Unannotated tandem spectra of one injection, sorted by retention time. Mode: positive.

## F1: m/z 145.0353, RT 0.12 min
m/z (Th)     height
122.0193     0.40
121.9662     0.13
120.9809     0.12
102.9703     0.25
99.0442      0.05
97.0078      0.03
85.9632      0.02
84.9599      1.00
62.9295      0.02
56.9653      0.03

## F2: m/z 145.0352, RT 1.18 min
m/z (Th)     height
122.0193     0.49
121.9662     0.11
120.9809     0.11
102.9703     0.24
99.0441      0.05
97.0076      0.04
86.0966      0.04
85.9630      0.02
84.9598      1.00
56.9652      0.03

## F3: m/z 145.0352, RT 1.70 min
m/z (Th)     height
122.0193     0.47
121.9662     0.11
120.9809     0.12
102.9703     0.25
99.0442      0.05
97.0077      0.04
85.9632      0.02
84.9598      1.00
56.9653      0.03

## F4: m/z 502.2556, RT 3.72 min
m/z (Th)     height
470.2296     0.02
346.1478     0.04
345.1451     0.33
334.1837     0.10
333.1809     1.00
301.1548     0.09
273.1601     0.06
210.1124     0.24
209.1049     0.86
194.0815     0.14
180.1016     0.03
148.0758     0.06
140.0686     0.05
124.0762     0.04
86.0965      0.03

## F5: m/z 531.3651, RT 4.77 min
m/z (Th)     height
531.3700     1.00
290.8300     0.05
162.1124     0.24
135.0744     0.05
112.0953     0.04
63.0625      0.04
62.0246      0.04

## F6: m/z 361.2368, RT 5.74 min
m/z (Th)     height
361.2354     1.00
343.2258     0.07
157.1009     0.03
131.0858     0.03
127.0753     0.08
126.0222     0.03
119.0859     0.09
117.0699     0.04
107.0858     0.07
105.0702     0.03
99.0804      0.21
95.0854      0.03
93.0700      0.11
91.0542      0.04
83.0856      0.03
81.0702      0.10
79.0545      0.09
67.0547      0.04

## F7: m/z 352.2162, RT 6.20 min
m/z (Th)     height
347.2109     0.14
330.2054     0.06
329.1997     0.75
312.1917     0.13
311.1887     1.00
293.1784     0.26

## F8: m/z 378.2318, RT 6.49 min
m/z (Th)     height
378.2313     0.06
356.2193     0.08
355.2159     0.76
338.2080     0.09
337.2050     1.00
320.1967     0.04
319.1944     0.42
261.1017     0.02
243.0904     0.05

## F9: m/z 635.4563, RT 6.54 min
m/z (Th)     height
635.4543     0.03
378.2318     0.05
356.2187     0.06
355.2161     0.65
338.2083     0.09
337.2050     1.00
320.1972     0.02
319.1942     0.21
261.1006     0.09
243.0904     0.19

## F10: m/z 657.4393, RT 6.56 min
m/z (Th)     height
657.4385     0.67
568.1873     0.08
554.5015     0.07
509.8904     0.08
388.3052     0.08
377.1979     1.00
359.1943     0.38
357.1728     0.07
337.2035     0.08
291.0937     0.06
153.8382     0.06
53.9186      0.05

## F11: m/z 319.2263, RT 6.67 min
m/z (Th)     height
319.2242     1.00
301.2159     0.14
187.1119     0.07
151.1121     0.28
131.0857     0.14
119.0856     0.16
107.0855     0.07
105.0701     0.12
99.0805      0.26
95.0856      0.07
95.0494      0.08
93.0699      0.16
91.0543      0.08
81.0701      0.18
81.0336      0.15
79.0542      0.11
71.0858      0.44
69.0702      0.08

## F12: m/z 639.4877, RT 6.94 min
m/z (Th)     height
639.4869     0.12
380.2466     0.04
375.2414     0.07
362.2374     0.02
358.2351     0.07
357.2316     0.67
340.2256     0.08
339.2215     1.00
322.2124     0.03
321.2099     0.34
